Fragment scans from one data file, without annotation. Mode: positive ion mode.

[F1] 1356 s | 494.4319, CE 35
209.165 62
214.144 62
223.180 60
227.175 617
241.191 758
242.194 61
254.248 70
268.263 88
281.295 999
282.299 124
295.311 205
319.224 137
471.172 234
494.431 302

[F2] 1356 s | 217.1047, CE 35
176.967 118
176.977 397
194.006 61
194.977 367
194.988 410
208.008 902
208.020 999

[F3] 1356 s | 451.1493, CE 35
157.008 70
205.088 82
211.044 108
211.057 268
223.099 47
241.095 235
241.111 501
273.177 83
296.142 109
296.164 211
379.054 53
379.074 999
380.077 119
380.108 199

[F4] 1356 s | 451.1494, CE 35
205.088 41
211.044 51
211.057 120
241.095 107
241.111 229
295.160 999
296.142 46
296.164 85
379.074 48
380.078 43
380.108 72

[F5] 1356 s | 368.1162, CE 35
288.115 999
289.083 56
289.097 57

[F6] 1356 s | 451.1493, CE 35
157.008 52
205.088 79
211.044 81
211.057 195
241.095 165
241.111 344
273.177 65
295.139 999
296.142 101
296.164 189
379.074 351
380.077 49
380.108 81

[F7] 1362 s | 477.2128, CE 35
220.964 91
220.978 204
331.092 999
332.096 85
349.077 423
349.104 777
350.108 75
397.103 79
441.169 318
441.208 524
442.212 112
459.294 126
460.182 452
460.223 732

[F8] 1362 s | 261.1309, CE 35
86.096 104
188.118 54
189.055 116
216.113 302
217.105 189
217.117 68
219.898 166
237.908 196
242.104 131
243.101 999
243.116 159
243.138 100
243.174 80
243.211 61

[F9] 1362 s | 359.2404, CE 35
185.108 77
185.118 215
278.164 209
278.183 414
279.167 483
279.186 999
280.189 89
303.187 57
344.100 77

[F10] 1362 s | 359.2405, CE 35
126.024 91
167.107 78
185.108 154
185.119 435
278.164 188
278.183 394
279.167 462
279.186 999
280.190 92
303.187 96
315.102 224
315.126 448
342.184 91
344.100 110

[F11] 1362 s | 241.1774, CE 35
114.066 552
134.089 92
164.082 95
168.057 173
171.117 97
185.132 118
186.068 216
195.123 198
196.097 294
199.148 87
200.143 154
218.983 187
223.169 117
224.103 999

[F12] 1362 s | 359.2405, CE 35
121.065 89
133.086 69
165.091 243
177.112 35
185.115 143
209.117 115
271.154 32
278.175 52
279.178 150
303.178 34
315.180 28
341.175 105
341.210 35
359.240 999
